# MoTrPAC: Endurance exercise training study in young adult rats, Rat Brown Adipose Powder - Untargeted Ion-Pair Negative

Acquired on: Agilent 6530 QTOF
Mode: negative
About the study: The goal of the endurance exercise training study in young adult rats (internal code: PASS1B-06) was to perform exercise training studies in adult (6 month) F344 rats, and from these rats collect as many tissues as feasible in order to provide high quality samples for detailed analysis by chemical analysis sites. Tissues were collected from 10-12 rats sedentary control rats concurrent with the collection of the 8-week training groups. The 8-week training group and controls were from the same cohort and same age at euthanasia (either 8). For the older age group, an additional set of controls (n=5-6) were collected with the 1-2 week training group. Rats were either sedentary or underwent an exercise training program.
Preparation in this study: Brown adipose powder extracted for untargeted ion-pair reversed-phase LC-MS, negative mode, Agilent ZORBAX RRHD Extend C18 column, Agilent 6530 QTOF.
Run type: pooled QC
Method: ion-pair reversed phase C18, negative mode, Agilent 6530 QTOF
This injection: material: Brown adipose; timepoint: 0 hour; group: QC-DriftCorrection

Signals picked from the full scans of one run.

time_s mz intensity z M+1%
802 530.232 1.8e3 - -
803 555.015 4.2e3 - -
803 547.027 3.5e3 1 39
803 591.028 3.5e3 - -
803 559.026 3.4e3 - -
803 799.047 3.3e3 - -
803 813.043 3.2e3 - -
803 477.011 2.7e3 - -
803 642.039 2.6e3 - -
803 740.050 2.6e3 - -
803 491.003 2.4e3 - -
803 483.009 2.2e3 - -
803 590.031 1.9e3 - -
803 698.054 1.9e3 - -
803 570.024 1.9e3 - -
804 775.040 4.1e3 - -
804 731.035 4.0e3 - -
804 803.046 3.9e3 - -
804 505.014 3.6e3 - -
804 573.017 3.5e3 - -
804 855.055 3.2e3 - -
804 837.051 3.1e3 1 53
804 531.014 3.0e3 - -
804 557.024 2.9e3 - -
804 849.048 2.8e3 - -
804 280.158 2.7e3 - -
804 628.038 2.5e3 - -
804 451.004 2.1e3 - -
804 668.042 1.9e3 - -
804 782.041 1.9e3 - -
804 618.028 1.8e3 - -
805 619.024 5.2e3 - -
805 645.029 4.8e3 - -
805 615.030 4.3e3 - -
805 599.020 4.3e3 - -
805 595.022 3.8e3 - -
805 823.049 3.4e3 - -
805 825.054 3.1e3 - -
805 885.050 2.5e3 - -
805 463.009 2.4e3 - -
